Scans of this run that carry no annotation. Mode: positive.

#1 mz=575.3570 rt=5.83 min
133.1026  14; 141.0219  24; 173.0979  22; 201.1287  21; 213.1283  17; 227.1452  17; 255.1741  17; 269.1891  17; 381.3127  100; 382.3164  27

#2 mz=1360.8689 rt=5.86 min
313.2730  13; 314.2779  3; 436.2762  9; 454.2898  100; 455.2950  26; 456.3028  4; 496.3355  20; 497.3395  4; 518.3285  2; 907.5721  3

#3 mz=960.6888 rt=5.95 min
104.1113  10; 184.0751  45; 185.0788  2; 313.2714  2; 478.3266  6; 496.3370  100; 497.3414  25; 498.3456  5; 518.3192  2; 522.3575  2

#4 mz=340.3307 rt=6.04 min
98.0731  2; 238.2509  4; 248.2277  1; 252.2616  2; 279.2787  23; 280.2805  5; 308.3043  100; 309.3079  21; 310.3053  3; 340.3318  22

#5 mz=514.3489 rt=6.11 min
104.1109  25; 155.0128  36; 173.0234  21; 184.0760  99; 185.0764  25; 198.0538  38; 216.0631  72; 310.3064  100; 459.2526  32; 464.2773  24

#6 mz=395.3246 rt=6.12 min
184.0792  9; 293.2924  6; 306.2998  5; 333.2852  36; 333.3225  9; 334.2867  9; 351.2984  100; 352.2956  16; 366.3113  5; 395.3263  98

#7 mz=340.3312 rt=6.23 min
238.2464  3; 240.2704  5; 252.2679  4; 279.2802  23; 280.2902  3; 307.2209  3; 308.3036  100; 309.3105  22; 310.3131  3; 340.3328  20

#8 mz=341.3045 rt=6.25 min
95.0916  4; 107.0894  5; 123.1222  4; 143.0832  4; 240.2678  6; 277.2168  6; 279.2795  18; 280.2780  4; 308.3064  100; 309.3113  25

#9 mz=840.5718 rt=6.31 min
146.9842  37; 184.0751  4; 341.3031  22; 342.3058  5; 487.2769  71; 488.2804  18; 489.2894  3; 546.3505  100; 547.3538  28; 548.3608  5

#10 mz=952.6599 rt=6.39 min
104.1106  23; 184.0761  2; 487.2765  46; 488.2830  11; 489.2778  2; 524.3718  5; 525.3828  2; 546.3508  100; 547.3558  31; 548.3550  6

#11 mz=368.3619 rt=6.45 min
201.1661  1; 266.2842  3; 280.2986  2; 307.3093  19; 308.3125  5; 336.3353  100; 337.3390  22; 338.3416  2; 368.3615  25

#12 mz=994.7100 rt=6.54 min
104.1109  25; 184.0761  29; 341.3010  12; 466.3326  10; 487.2801  43; 524.3707  39; 525.3727  27; 526.3749  9; 546.3519  100; 547.3560  30

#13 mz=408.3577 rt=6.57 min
109.1051  5; 126.0706  6; 128.0860  5; 294.3118  4; 348.3396  4; 374.3168  5; 376.3300  100; 377.3371  19; 406.3433  6; 408.3567  19

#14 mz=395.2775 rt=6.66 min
107.0919  9; 109.1069  12; 333.3216  9; 334.3297  7; 362.3154  20; 362.3505  43; 363.3184  9; 363.3507  17; 393.3114  13; 395.2745  100

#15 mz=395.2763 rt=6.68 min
97.1043  3; 105.0785  3; 298.2689  4; 320.3299  6; 333.3213  6; 362.3520  100; 363.3538  32; 364.3568  4; 393.3226  4; 395.2762  42

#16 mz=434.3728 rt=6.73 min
135.1250  10; 152.0820  15; 154.1031  10; 182.1278  7; 185.1277  7; 336.3035  8; 402.3450  100; 403.3542  22; 432.3438  9; 434.3746  36

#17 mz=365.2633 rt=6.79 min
121.1000  6; 126.0659  9; 139.0783  8; 199.1456  7; 307.3058  29; 336.2233  6; 336.3368  100; 363.2677  6; 363.3038  11; 365.2610  72

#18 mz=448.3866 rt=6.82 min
113.0990  12; 161.1011  7; 169.0353  14; 184.0772  24; 194.1244  9; 414.3373  14; 416.3606  100; 417.3689  27; 418.3538  8; 430.3686  11

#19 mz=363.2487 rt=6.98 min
145.1033  6; 149.1336  6; 154.0886  5; 160.1202  5; 165.1221  7; 209.1184  5; 309.2482  7; 319.2675  10; 361.2330  6; 363.2480  100

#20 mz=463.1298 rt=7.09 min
167.0576  15; 223.0604  33; 225.0460  100; 226.0475  13; 227.0420  15; 299.0607  83; 300.0591  28; 301.0592  13; 430.3776  57; 431.3813  42

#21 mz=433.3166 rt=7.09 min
95.0922  4; 110.0356  3; 136.0195  4; 153.0432  54; 154.0257  6; 159.1211  2; 372.2964  3; 402.3425  4; 416.2707  2; 433.3154  100

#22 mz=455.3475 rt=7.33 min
98.9886  8; 155.0126  26; 184.0783  12; 201.1660  7; 267.2631  6; 313.2617  8; 341.3019  33; 342.3138  11; 453.3368  7; 455.3502  100

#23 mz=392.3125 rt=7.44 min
135.1223  13; 145.1025  10; 149.0266  11; 152.1130  7; 164.9889  7; 174.9880  7; 184.0769  13; 327.1637  17; 390.2783  8; 392.3092  100

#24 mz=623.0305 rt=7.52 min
393.9741  26; 413.9706  17; 415.9718  16; 455.9880  18; 475.9942  30; 477.9928  47; 540.0061  100; 541.0121  20; 558.0120  30; 623.0323  88

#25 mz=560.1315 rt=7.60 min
223.0654  12; 225.0490  15; 227.0400  12; 287.0066  9; 301.0601  15; 302.0581  11; 357.0683  13; 358.0670  11; 359.0636  10; 560.1301  100

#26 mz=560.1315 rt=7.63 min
225.0481  17; 226.0442  19; 227.0428  17; 287.0034  12; 301.0582  25; 302.0603  14; 357.0642  18; 358.0727  15; 359.0662  9; 560.1326  100

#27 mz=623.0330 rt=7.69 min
331.9565  15; 393.9692  19; 415.9710  13; 455.9910  18; 475.9986  24; 477.9849  40; 540.0056  100; 541.0082  14; 558.0120  30; 623.0322  92

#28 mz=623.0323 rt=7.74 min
331.9536  17; 393.9663  28; 413.9770  19; 415.9738  17; 455.9862  27; 475.9909  26; 477.9868  51; 540.0037  87; 558.0175  31; 623.0326  100

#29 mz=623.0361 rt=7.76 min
331.9561  13; 393.9685  18; 413.9742  23; 415.9702  12; 455.9801  17; 475.9980  20; 477.9898  41; 540.0046  100; 558.0166  39; 623.0352  70

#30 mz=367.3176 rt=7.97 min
96.0870  12; 100.0794  13; 124.0760  9; 138.0928  23; 159.1201  8; 166.1290  11; 320.3320  10; 348.3264  100; 349.3284  32; 365.3219  13

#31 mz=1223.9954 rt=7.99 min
423.3212  100; 424.3251  30; 425.3283  5; 441.3319  34; 442.3352  10; 443.3390  1; 464.3474  5; 465.3515  2; 823.6566  6; 824.6616  4

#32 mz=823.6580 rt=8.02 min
184.0751  33; 423.3214  100; 424.3278  30; 425.3200  4; 441.3336  31; 442.3361  14; 464.3523  10; 479.3477  5; 643.5186  5; 767.5036  4

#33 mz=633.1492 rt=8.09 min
223.0651  11; 225.0470  10; 285.0098  8; 299.0615  10; 301.0591  10; 355.0682  8; 356.0696  9; 357.0676  18; 358.0671  8; 633.1483  100

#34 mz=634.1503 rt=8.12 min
224.0648  6; 225.0497  11; 287.0062  7; 299.0641  8; 300.0634  8; 301.0560  10; 357.0663  13; 358.0701  10; 359.0540  7; 634.1499  100

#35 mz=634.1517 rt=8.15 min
167.0622  10; 184.0744  9; 225.0485  15; 225.0589  16; 227.0495  11; 264.2682  8; 287.0062  16; 357.0608  21; 359.0747  9; 634.1485  100

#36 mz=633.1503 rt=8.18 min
223.0561  14; 227.0391  9; 287.0042  16; 299.0547  8; 301.0565  16; 355.0642  12; 356.0644  9; 357.0726  18; 360.0312  9; 633.1506  100

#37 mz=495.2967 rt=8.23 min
104.1129  3; 125.0025  2; 184.0758  32; 185.0659  1; 185.0783  1; 186.1316  1; 313.2555  1; 382.3662  2; 418.2593  1; 495.2971  100

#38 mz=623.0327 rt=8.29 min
289.9506  11; 393.9734  24; 415.9738  15; 455.9821  15; 475.9878  18; 477.9897  35; 540.0070  100; 541.0121  12; 558.0185  28; 623.0312  66

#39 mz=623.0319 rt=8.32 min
331.9557  16; 393.9702  22; 413.9831  12; 415.9719  13; 455.9861  23; 475.9978  24; 477.9886  41; 540.0067  97; 558.0166  46; 623.0308  100

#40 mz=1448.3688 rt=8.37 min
299.0608  55; 355.0694  99; 356.0699  51; 371.0955  70; 372.0988  70; 373.0869  70; 429.0834  50; 445.1217  42; 447.1190  52; 1448.3524  100

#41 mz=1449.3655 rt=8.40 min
355.0705  50; 356.0675  35; 357.0704  25; 371.0982  39; 372.1041  27; 373.0965  29; 429.0884  36; 446.1188  33; 1447.3678  43; 1449.3649  100

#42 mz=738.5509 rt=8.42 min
184.0720  14; 186.0729  1; 299.0638  2; 401.3165  1; 544.2780  1; 554.5297  1; 560.4923  2; 735.6056  1; 736.5733  1; 738.5482  100

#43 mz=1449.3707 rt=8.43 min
299.0575  28; 355.0696  60; 357.0688  23; 371.1024  75; 372.0989  40; 373.0981  24; 429.0812  27; 446.1209  33; 1447.3757  61; 1449.3723  100

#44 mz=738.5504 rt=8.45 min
161.1377  1; 184.0741  9; 185.0459  1; 185.0842  1; 186.0837  1; 203.0512  1; 484.3213  3; 558.4807  1; 576.4977  1; 738.5502  100

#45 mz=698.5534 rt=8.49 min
184.0765  100; 223.0676  32; 225.0462  22; 252.2543  16; 264.2736  40; 285.0148  29; 299.0631  38; 355.0679  56; 359.0257  34; 371.0967  21

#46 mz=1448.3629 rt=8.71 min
299.0640  46; 355.0710  70; 356.0691  49; 357.0706  23; 371.1005  97; 372.0975  41; 373.0962  42; 429.0875  40; 445.1189  32; 1448.3652  100

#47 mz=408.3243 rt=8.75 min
130.0700  3; 156.0825  2; 168.0825  3; 183.0694  5; 184.0754  5; 196.0774  5; 197.0846  3; 380.3291  12; 381.3351  4; 408.3239  100

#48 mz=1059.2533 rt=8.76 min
167.0566  53; 239.0952  94; 240.0915  38; 299.0611  100; 300.0639  57; 355.0687  98; 356.0695  60; 357.0658  38; 429.0858  34; 1059.2510  92

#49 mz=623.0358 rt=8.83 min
331.9548  17; 393.9735  20; 413.9549  12; 415.9713  19; 455.9903  29; 475.9926  36; 477.9898  47; 540.0051  99; 558.0089  40; 623.0378  100

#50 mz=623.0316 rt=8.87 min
393.9665  23; 413.9703  17; 415.9742  19; 455.9846  29; 475.9853  24; 477.9849  47; 540.0068  88; 540.9984  17; 558.0194  41; 623.0353  100

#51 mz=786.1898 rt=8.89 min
184.0762  8; 781.9329  1; 782.0228  1; 782.1891  44; 783.1869  100; 784.1866  76; 786.1833  15

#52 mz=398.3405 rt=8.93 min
121.1038  9; 131.0828  8; 160.1064  8; 172.1065  8; 190.1221  12; 227.1703  9; 287.2537  9; 366.3097  11; 381.3475  11; 398.3372  100

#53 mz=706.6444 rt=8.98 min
184.0733  20; 365.3041  11; 406.3432  83; 407.3372  14; 422.3393  15; 438.2943  15; 438.3650  91; 439.3695  24; 704.6307  16; 706.6472  100

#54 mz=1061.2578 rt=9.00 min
239.0957  54; 299.0634  79; 300.0637  41; 355.0702  69; 356.0661  47; 357.0638  48; 359.0287  35; 361.0290  32; 1059.2461  58; 1061.2472  100

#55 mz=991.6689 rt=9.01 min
264.2686  100; 265.2708  21; 274.0908  19; 282.2792  23; 292.1074  11; 502.4886  12; 520.5038  53; 521.5084  19; 522.5154  5; 682.5605  9

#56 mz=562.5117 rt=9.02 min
252.2688  11; 253.2708  3; 264.1238  2; 264.1989  3; 264.2679  100; 265.2705  19; 282.2788  16; 283.2802  3; 544.5086  1; 560.2669  5

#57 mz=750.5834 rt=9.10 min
135.1128  5; 184.0712  7; 299.2213  5; 544.2650  9; 547.4979  5; 584.4910  14; 585.4894  9; 747.5352  5; 747.6144  6; 750.5891  100

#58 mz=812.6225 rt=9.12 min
184.0748  21; 209.1309  3; 221.0834  5; 300.2999  4; 355.0607  4; 415.0426  4; 584.5071  4; 751.5833  3; 809.5673  5; 812.6183  100

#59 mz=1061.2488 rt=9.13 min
167.0564  19; 239.0980  19; 299.0605  19; 300.0659  15; 355.0698  29; 356.0669  22; 357.0645  20; 359.0224  17; 1059.2653  100; 1061.2531  98

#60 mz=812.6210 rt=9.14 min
167.0563  4; 184.0767  22; 239.1021  3; 299.0528  4; 303.0142  4; 344.9621  3; 355.0703  8; 809.5248  5; 809.6134  4; 812.6215  100

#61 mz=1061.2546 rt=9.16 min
167.0608  15; 239.0972  15; 299.0607  22; 301.0566  20; 355.0637  13; 356.0777  18; 357.0717  12; 359.0295  13; 1059.2559  76; 1061.2588  100

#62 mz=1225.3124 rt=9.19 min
299.0638  38; 355.0722  99; 356.0718  57; 359.0269  50; 371.0963  100; 372.0998  46; 373.0932  56; 429.0846  40; 430.0916  36; 1225.3027  68

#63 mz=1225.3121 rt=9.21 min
299.0580  40; 355.0688  100; 356.0652  50; 357.0696  53; 359.0303  41; 371.0996  67; 372.1018  52; 373.0788  35; 429.0859  34; 1225.3069  71

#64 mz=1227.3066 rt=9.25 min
299.0637  27; 355.0675  51; 356.0741  40; 357.0602  41; 359.0258  28; 371.0962  33; 372.1035  28; 430.0876  24; 1225.3070  91; 1227.3008  100

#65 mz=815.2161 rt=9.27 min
167.0584  56; 225.0452  34; 239.0963  86; 285.0045  37; 299.0624  100; 355.0683  97; 356.0708  33; 357.0590  21; 359.0258  40; 360.0286  19

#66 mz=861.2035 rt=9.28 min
358.0666  2; 796.6085  2; 856.2056  2; 856.9894  3; 857.0334  4; 857.2110  89; 857.9005  2; 858.2083  100; 859.2083  67; 861.2051  15

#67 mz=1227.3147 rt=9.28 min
299.0551  29; 355.0649  47; 356.0688  43; 357.0702  41; 360.0302  25; 371.0955  32; 372.1056  29; 373.0958  36; 1225.3043  77; 1227.3063  100

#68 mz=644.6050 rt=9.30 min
264.2622  10; 364.3269  8; 560.4969  10; 561.4782  7; 612.4528  6; 612.5048  8; 612.5854  32; 613.5790  22; 614.5613  6; 644.6098  100

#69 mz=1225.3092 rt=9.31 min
299.0606  42; 355.0705  100; 356.0684  48; 359.0294  40; 371.0970  68; 372.1026  42; 373.0887  38; 429.0888  48; 445.1112  26; 1225.3009  38

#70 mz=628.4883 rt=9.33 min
351.3164  1; 560.2750  1; 560.3046  2; 560.4987  100; 561.3387  2; 561.5032  38; 562.4009  2; 562.5041  9; 598.5642  7; 599.5610  3

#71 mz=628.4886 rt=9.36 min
299.0624  1; 350.2846  1; 560.3260  3; 560.4985  100; 561.3479  2; 561.5040  35; 562.5077  6; 598.5592  5; 599.5673  3

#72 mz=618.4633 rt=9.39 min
351.9583  14; 455.9597  16; 475.9566  16; 477.9845  22; 540.0036  66; 558.0182  35; 560.4944  100; 561.4112  15; 561.5054  75; 615.4899  14

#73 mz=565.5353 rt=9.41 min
252.2677  5; 264.2661  100; 265.2706  17; 266.2715  3; 282.2774  15; 283.2799  4; 529.5090  1; 546.5297  2; 562.4868  5; 563.5010  3

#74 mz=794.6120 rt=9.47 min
296.1131  5; 327.2371  6; 355.9681  5; 560.3551  6; 560.5045  19; 561.4943  10; 562.4874  6; 562.5278  6; 792.6224  8; 794.6057  100

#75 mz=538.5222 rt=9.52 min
252.2706  17; 256.2663  17; 264.2691  100; 265.2712  17; 266.2828  15; 282.2821  17; 283.2845  4; 284.2955  22; 522.5277  19; 523.5278  4

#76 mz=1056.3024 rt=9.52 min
167.0586  28; 225.0469  42; 239.0971  94; 299.0612  100; 300.0643  32; 355.0695  99; 356.0698  40; 357.0700  26; 359.0314  39; 429.0907  36

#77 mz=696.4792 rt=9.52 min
359.0184  5; 382.3118  6; 425.3896  5; 560.2699  5; 560.4985  89; 561.4972  41; 562.5167  100; 563.5267  30; 564.5010  5; 572.8934  4

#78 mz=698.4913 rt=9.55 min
158.9705  7; 226.9572  5; 299.0613  5; 560.4988  90; 561.5002  32; 562.3955  7; 562.5222  100; 563.5082  37; 564.5399  12; 645.3376  7

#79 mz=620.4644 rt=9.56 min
393.9771  42; 415.9746  31; 455.9747  38; 475.9727  26; 477.9872  34; 539.9969  100; 558.0124  80; 560.5019  72; 561.5038  54; 562.5120  47

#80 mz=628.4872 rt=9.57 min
223.0667  22; 299.0674  10; 355.0543  7; 357.0515  8; 560.5012  100; 561.5018  48; 562.5107  70; 563.5070  14; 598.5533  21; 599.5540  9

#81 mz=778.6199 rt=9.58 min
158.9613  5; 166.9321  4; 184.0730  7; 223.0697  5; 264.2747  3; 300.0632  3; 360.0222  4; 429.0970  3; 574.5091  4; 778.6167  100

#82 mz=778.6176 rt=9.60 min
158.9529  7; 184.0733  7; 185.0821  4; 431.0824  6; 561.4920  4; 574.5156  6; 575.5132  5; 616.5527  4; 616.5911  5; 778.6130  100

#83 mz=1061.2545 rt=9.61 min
239.0957  100; 240.0964  46; 299.0588  96; 300.0659  48; 355.0649  61; 356.0656  46; 357.0687  66; 1059.1603  39; 1059.2484  96; 1061.2585  78

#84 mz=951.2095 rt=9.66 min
359.0499  17; 433.0722  34; 434.0723  20; 467.1035  28; 468.1074  20; 507.1010  18; 541.1202  100; 542.1215  47; 543.1207  39; 615.1395  20

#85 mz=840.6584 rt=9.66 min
184.0753  2; 200.9546  3; 226.9570  3; 650.5580  3; 837.6446  2; 838.1703  3; 840.6475  100

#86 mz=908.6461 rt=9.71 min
223.0663  3; 226.9484  4; 840.5357  14; 840.6575  100; 841.6617  47; 842.5272  3; 842.6042  9; 842.6669  17; 843.6674  5; 863.5986  3

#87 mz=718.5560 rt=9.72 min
495.2720  5; 551.3380  11; 607.3506  7; 607.3932  5; 650.3918  8; 650.5675  100; 651.5237  15; 651.5729  45; 652.5757  10; 653.5901  5

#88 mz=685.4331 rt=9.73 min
685.4331  100

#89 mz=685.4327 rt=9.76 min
685.4324  100

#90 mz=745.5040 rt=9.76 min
301.0521  8; 495.2755  10; 551.3220  17; 607.3401  9; 608.3854  9; 685.4343  100; 686.3430  9; 686.4338  48; 687.4267  10; 726.5038  7

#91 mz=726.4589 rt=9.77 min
685.4323  100; 686.4360  46; 687.4386  11; 688.4409  1; 726.4554  1

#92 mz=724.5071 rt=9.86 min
495.2578  2; 551.3237  2; 588.5284  29; 589.5289  14; 590.5276  3; 607.3882  2; 685.4325  100; 686.4346  40; 687.4386  5; 703.4376  2

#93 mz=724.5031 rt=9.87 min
551.3278  2; 552.3244  1; 588.5294  45; 589.4277  1; 589.5350  18; 590.5410  4; 607.3858  2; 685.4335  100; 686.4394  35; 687.4352  5

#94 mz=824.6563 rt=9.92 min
264.2696  12; 265.2660  9; 588.5306  30; 589.5149  9; 628.5893  6; 685.4186  17; 686.3433  8; 686.4247  14; 822.6387  49; 824.6592  100

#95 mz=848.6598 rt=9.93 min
124.0398  6; 158.9595  7; 188.0965  10; 216.9231  47; 226.9496  14; 589.5320  8; 712.1724  5; 848.6517  100

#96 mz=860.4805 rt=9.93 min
158.9655  27; 198.1227  14; 199.1260  5; 226.9510  100; 227.9411  5; 294.9255  16; 544.2551  7; 588.5306  16; 792.5968  5; 792.6355  6

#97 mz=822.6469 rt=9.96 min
142.9458  3; 264.2674  13; 265.2614  2; 588.5353  11; 589.5406  3; 639.6201  2; 644.5532  2; 685.4379  8; 686.4408  6; 822.6432  100

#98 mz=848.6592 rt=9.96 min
158.9672  5; 216.9185  6; 218.9218  3; 226.9529  3; 239.0896  2; 297.0826  3; 303.0291  3; 588.5293  5; 782.5442  2; 848.6609  100

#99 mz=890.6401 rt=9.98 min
158.9712  5; 164.9225  13; 226.9515  6; 822.6549  100; 823.6542  53; 824.4844  13; 824.6363  26; 825.5018  10; 825.6556  8; 826.4922  5

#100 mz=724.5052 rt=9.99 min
551.3353  3; 588.5317  23; 589.4825  3; 589.5387  7; 685.2695  3; 685.4362  100; 686.3363  3; 686.4380  31; 687.4384  3; 722.5671  4

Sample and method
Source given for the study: animalia
Instrument: maXis
Preparation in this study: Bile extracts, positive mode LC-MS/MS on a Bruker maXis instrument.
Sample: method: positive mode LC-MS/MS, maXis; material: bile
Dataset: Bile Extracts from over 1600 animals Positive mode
